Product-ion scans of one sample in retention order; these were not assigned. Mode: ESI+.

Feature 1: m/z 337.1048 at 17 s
(80.9257, 3%)
(80.9480, 100%)
(82.9451, 15%)
(90.9766, 6%)
(96.9221, 4%)
(164.9207, 20%)
(269.7990, 4%)
(288.1665, 3%)
(337.1047, 54%)

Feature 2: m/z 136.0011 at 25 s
(58.9538, 21%)
(76.9283, 6%)
(76.9641, 5%)
(94.9745, 7%)
(99.9802, 6%)
(112.9851, 5%)
(113.0190, 4%)
(117.9905, 100%)
(122.0193, 8%)
(136.0011, 99%)

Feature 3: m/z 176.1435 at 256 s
(53.0392, 4%)
(70.9882, 3%)
(96.0523, 13%)
(120.8969, 4%)
(125.0025, 6%)
(135.0442, 8%)
(161.1200, 11%)
(176.1435, 100%)

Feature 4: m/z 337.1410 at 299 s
(57.0555, 36%)
(64.9777, 98%)
(72.9333, 38%)
(337.1416, 100%)

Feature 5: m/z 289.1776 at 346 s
(90.9767, 100%)
(99.9021, 3%)
(138.1018, 2%)
(220.9344, 24%)
(247.8168, 3%)
(289.1770, 61%)

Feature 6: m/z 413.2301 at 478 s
(201.0884, 100%)
(413.2290, 99%)

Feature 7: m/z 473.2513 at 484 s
(64.9779, 100%)
(124.8907, 5%)
(200.9523, 73%)
(205.2245, 6%)
(231.0529, 6%)
(434.2622, 5%)
(473.2514, 70%)

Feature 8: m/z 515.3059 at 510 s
(57.0704, 14%)
(88.1008, 7%)
(454.3410, 22%)
(515.3110, 100%)

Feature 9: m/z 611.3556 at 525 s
(189.0883, 28%)
(215.1041, 100%)
(237.1178, 5%)
(248.1017, 6%)
(259.0647, 5%)
(265.7642, 5%)
(272.1741, 32%)
(290.0193, 6%)
(333.0877, 5%)
(387.9452, 5%)

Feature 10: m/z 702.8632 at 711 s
(90.9766, 47%)
(158.9640, 50%)
(226.9514, 100%)
(294.9386, 3%)
(362.9266, 16%)
(430.9100, 2%)
(453.2587, 2%)
(528.0653, 2%)
(697.8134, 2%)

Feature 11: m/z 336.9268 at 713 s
(64.9778, 100%)
(90.9768, 3%)
(200.9522, 13%)

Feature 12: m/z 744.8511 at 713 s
(64.9778, 50%)
(74.9013, 6%)
(90.9762, 6%)
(200.9520, 100%)
(224.1968, 6%)
(258.2665, 7%)
(336.9282, 33%)

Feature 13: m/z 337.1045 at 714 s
(64.9778, 100%)
(200.9521, 15%)
(337.1046, 22%)

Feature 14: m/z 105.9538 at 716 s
(60.9869, 5%)
(64.9276, 73%)
(78.9972, 15%)
(97.0076, 100%)
(99.0033, 13%)

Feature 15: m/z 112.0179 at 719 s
(70.9421, 100%)
(79.9967, 2%)
(88.0044, 4%)
(88.9524, 77%)
(89.0020, 89%)
(97.0095, 3%)
(98.0072, 43%)
(106.9629, 22%)

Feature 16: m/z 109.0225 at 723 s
(67.9352, 85%)
(68.9430, 3%)
(72.9374, 4%)
(77.0013, 13%)
(85.9456, 5%)
(86.0065, 100%)
(88.9523, 4%)
(90.9478, 5%)
(95.0117, 9%)
(103.9560, 4%)

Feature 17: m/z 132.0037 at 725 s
(62.9295, 23%)
(72.9374, 100%)
(88.0043, 38%)
(90.9033, 21%)
(90.9477, 79%)
(97.0095, 21%)
(108.9583, 27%)
(113.9637, 64%)
(121.9661, 18%)
(122.0192, 37%)

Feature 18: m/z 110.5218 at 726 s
(72.9373, 3%)
(77.9989, 17%)
(87.0041, 100%)
(88.0042, 14%)
(90.9476, 4%)
(96.0093, 7%)
(97.0095, 6%)
(108.9582, 3%)

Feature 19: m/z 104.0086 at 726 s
(58.0656, 2%)
(60.9581, 2%)
(60.9869, 5%)
(62.9295, 55%)
(78.9972, 13%)
(97.0076, 100%)
(99.0032, 9%)

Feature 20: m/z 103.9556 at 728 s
(58.0655, 2%)
(60.9869, 4%)
(62.9295, 43%)
(78.9972, 13%)
(97.0076, 100%)
(99.0032, 8%)

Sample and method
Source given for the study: environmental samples
MS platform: Q Exactive
Method: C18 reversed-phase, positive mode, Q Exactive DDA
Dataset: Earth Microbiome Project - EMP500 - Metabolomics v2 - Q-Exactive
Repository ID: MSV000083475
